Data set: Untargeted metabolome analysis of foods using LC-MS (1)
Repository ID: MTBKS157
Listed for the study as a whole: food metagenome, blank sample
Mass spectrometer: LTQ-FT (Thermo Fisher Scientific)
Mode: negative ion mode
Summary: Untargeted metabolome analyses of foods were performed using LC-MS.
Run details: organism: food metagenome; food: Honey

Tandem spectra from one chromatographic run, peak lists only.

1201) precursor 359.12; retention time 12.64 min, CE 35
141.01	40
141.89	20
142.98	6
176.95	7
178.98	8
220.99	6
222.14	8
237.21	11
245.16	12
261.04	22
261.99	26
263.20	8
285.35	7
287.19	13
292.14	43
317.07	12
322.13	100
323.23	66
331.17	9
340.21	91
341.19	27
344.00	12

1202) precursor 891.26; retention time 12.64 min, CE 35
504.09	12
658.15	12
660.20	36
677.93	8
703.37	14
758.32	11
759.95	79
777.66	15
872.05	100

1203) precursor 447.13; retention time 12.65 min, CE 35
158.98	12
178.93	100
220.78	22
231.16	26
245.87	18
262.69	31
266.09	28
273.30	12
285.07	48
300.12	78
319.37	17
327.13	17
333.25	36
339.23	26
340.97	47
348.41	31
373.35	19
377.38	69
385.33	63
403.21	95
419.29	76
428.97	13

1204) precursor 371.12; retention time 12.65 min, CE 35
133.21	50
142.12	27
150.93	22
190.83	41
208.08	24
208.99	33
244.02	20
261.66	43
267.38	70
285.22	67
299.20	46
311.06	100
313.12	23
320.97	64
325.23	48
327.23	91
329.25	55
332.98	30
341.23	45
343.11	72
352.10	21
353.24	82

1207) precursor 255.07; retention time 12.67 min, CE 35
74.94	14
118.96	2
143.06	3
160.96	5
178.92	100

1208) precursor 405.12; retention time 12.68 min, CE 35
152.94	24
207.08	15
225.13	47
227.31	38
243.07	62
260.39	50
277.36	59
285.34	16
297.27	25
306.27	49
314.39	22
333.39	60
341.29	17
343.55	21
349.57	46
359.16	100
360.72	56
362.07	61
363.13	27
387.28	92

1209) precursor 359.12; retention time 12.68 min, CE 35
128.97	5
140.97	19
142.00	13
142.95	7
161.17	7
179.02	9
215.14	7
237.10	6
238.09	8
261.08	11
262.04	18
263.13	8
287.31	5
292.18	27
298.24	4
299.09	6
317.19	7
322.15	71
323.24	100
331.19	4
340.25	33
341.25	18

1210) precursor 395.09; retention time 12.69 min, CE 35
143.01	12
160.96	8
177.13	5
178.95	11
187.05	4
213.03	6
215.11	100
232.97	4
251.18	10
261.28	3
262.91	4
269.05	3
285.29	3
295.21	5
305.01	8
318.97	4
322.76	6
335.24	5
336.98	4
349.24	11
358.92	13
377.19	10

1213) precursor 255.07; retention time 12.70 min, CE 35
74.85	14
118.88	2
143.01	3
161.01	4
178.94	100

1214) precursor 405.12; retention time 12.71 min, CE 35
122.95	49
190.20	87
199.10	27
225.15	100
240.91	32
260.05	46
270.86	55
272.97	16
279.10	67
289.01	50
291.00	68
300.35	16
307.21	24
315.27	34
320.21	43
326.51	75
347.30	28
358.87	38
361.25	27
362.19	25
377.24	18
387.32	70

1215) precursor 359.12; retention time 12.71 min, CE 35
125.01	7
141.01	38
142.00	29
176.99	10
179.05	11
220.21	7
238.17	10
239.12	10
261.14	20
262.17	58
291.16	14
292.12	52
299.18	9
304.04	15
315.27	9
316.26	8
317.13	9
322.09	100
323.22	86
330.66	9
340.14	81
341.22	24

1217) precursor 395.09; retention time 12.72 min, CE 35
143.08	11
161.12	5
177.25	3
178.95	6
203.13	2
215.00	100
217.13	4
232.96	3
251.11	8
305.10	10
307.18	4
321.10	3
335.37	2
349.15	3
353.22	3
357.20	3
359.24	3
365.20	2
367.43	4
377.17	8

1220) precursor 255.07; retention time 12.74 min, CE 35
74.86	14
118.98	3
142.92	3
161.03	4
179.01	100

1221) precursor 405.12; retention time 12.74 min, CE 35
163.07	60
171.05	48
221.28	58
225.17	100
233.31	40
241.07	72
251.47	82
256.12	44
257.60	38
275.19	54
289.15	28
291.50	69
318.77	34
321.17	80
341.05	94
343.11	34
349.31	53
361.13	58
369.21	56
375.35	34
377.11	94

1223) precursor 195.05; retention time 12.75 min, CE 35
74.94	3
98.95	7
128.89	100
159.00	11
177.03	18

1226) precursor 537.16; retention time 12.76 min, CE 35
281.07	20
439.25	39
465.38	67
518.21	28
519.29	100

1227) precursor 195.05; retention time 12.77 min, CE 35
74.96	4
98.95	6
128.95	100
158.97	13
176.92	18

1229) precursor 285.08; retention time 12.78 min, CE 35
104.96	100
125.02	13
131.14	9
137.04	9
151.14	9
160.87	8
164.99	10
195.13	34
212.99	13
215.20	18
220.32	10
225.08	23
228.15	10
228.91	9
238.27	8
241.07	63
241.97	13
243.05	13
249.18	48
255.02	10
257.09	65
267.01	49

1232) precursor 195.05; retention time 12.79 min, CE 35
74.90	3
98.94	7
128.93	100
159.00	12
177.00	20

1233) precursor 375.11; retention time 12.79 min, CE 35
111.10	10
137.09	10
141.01	19
152.88	29
212.21	15
254.81	9
255.98	12
257.38	16
260.92	29
263.02	13
264.27	19
264.97	13
275.23	10
285.14	25
315.06	23
319.69	10
321.16	27
330.87	32
339.27	100
347.23	45
357.19	67
358.37	16

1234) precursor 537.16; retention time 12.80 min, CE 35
232.90	54
359.24	20
455.42	100
492.89	22
501.33	37

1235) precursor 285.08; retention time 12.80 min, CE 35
137.06	9
158.92	9
165.24	22
177.07	17
194.96	12
204.15	9
206.95	16
212.87	35
225.10	25
227.21	24
228.28	12
229.13	13
239.34	8
241.22	92
242.33	31
243.26	15
249.19	23
255.12	29
257.14	100
267.26	70
268.99	9
270.13	8

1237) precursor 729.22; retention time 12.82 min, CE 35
223.10	21
225.23	20
262.96	7
341.02	20
405.09	29
447.58	7
503.35	100
506.73	9
511.02	8
524.90	8
549.12	21
566.72	33
592.34	6
629.21	36
665.36	21
666.31	68

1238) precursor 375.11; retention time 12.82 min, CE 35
140.88	22
171.06	13
177.20	10
192.71	15
232.15	16
237.35	11
261.04	18
271.12	12
284.98	31
287.15	24
289.24	15
297.24	22
304.30	11
315.15	32
317.06	20
320.49	12
321.12	67
331.04	54
339.13	100
347.15	25
356.60	13
357.39	35

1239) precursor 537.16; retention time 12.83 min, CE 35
280.94	82
394.29	42
428.95	100
449.15	54

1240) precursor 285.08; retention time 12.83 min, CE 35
125.06	8
161.22	7
165.12	18
174.38	8
188.99	9
195.08	21
197.10	6
198.97	9
207.16	11
213.16	28
215.08	18
225.04	14
226.99	10
229.22	22
240.52	17
241.19	96
242.18	13
249.13	9
255.03	12
257.07	100
267.13	48
270.16	7

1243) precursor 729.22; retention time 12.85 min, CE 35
222.89	12
225.14	15
321.22	16
323.33	6
383.25	8
387.41	6
395.57	17
403.00	9
404.53	9
423.12	5
502.48	13
503.39	100
504.29	5
541.34	7
641.18	7
665.39	55
666.35	7
667.39	12
675.05	14
683.18	6
693.28	15

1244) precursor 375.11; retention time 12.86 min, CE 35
140.93	38
144.90	14
195.13	18
215.47	12
261.13	22
267.20	27
271.10	14
273.15	19
277.04	17
287.17	17
288.19	18
289.00	18
296.96	19
315.34	20
320.97	100
330.99	54
332.05	20
333.30	16
339.18	80
347.35	36
357.40	33
360.19	14

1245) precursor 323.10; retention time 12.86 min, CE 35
100.86	11
112.94	12
125.02	9
142.94	49
149.02	13
155.13	9
160.95	64
179.04	38
202.98	15
210.99	24
215.12	10
220.99	31
233.16	62
263.15	36
275.18	11
277.18	14
279.15	11
280.12	34
281.22	13
293.09	15
295.19	34
305.24	100

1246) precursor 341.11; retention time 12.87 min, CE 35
100.86	9
113.01	28
118.89	12
130.93	10
143.03	18
148.95	5
160.95	31
164.96	7
178.95	100
191.14	11
220.95	5
233.10	5
250.97	11
278.97	6
280.97	11
295.15	12
296.99	13
298.11	8
299.16	6
305.20	24
313.18	15
323.04	18
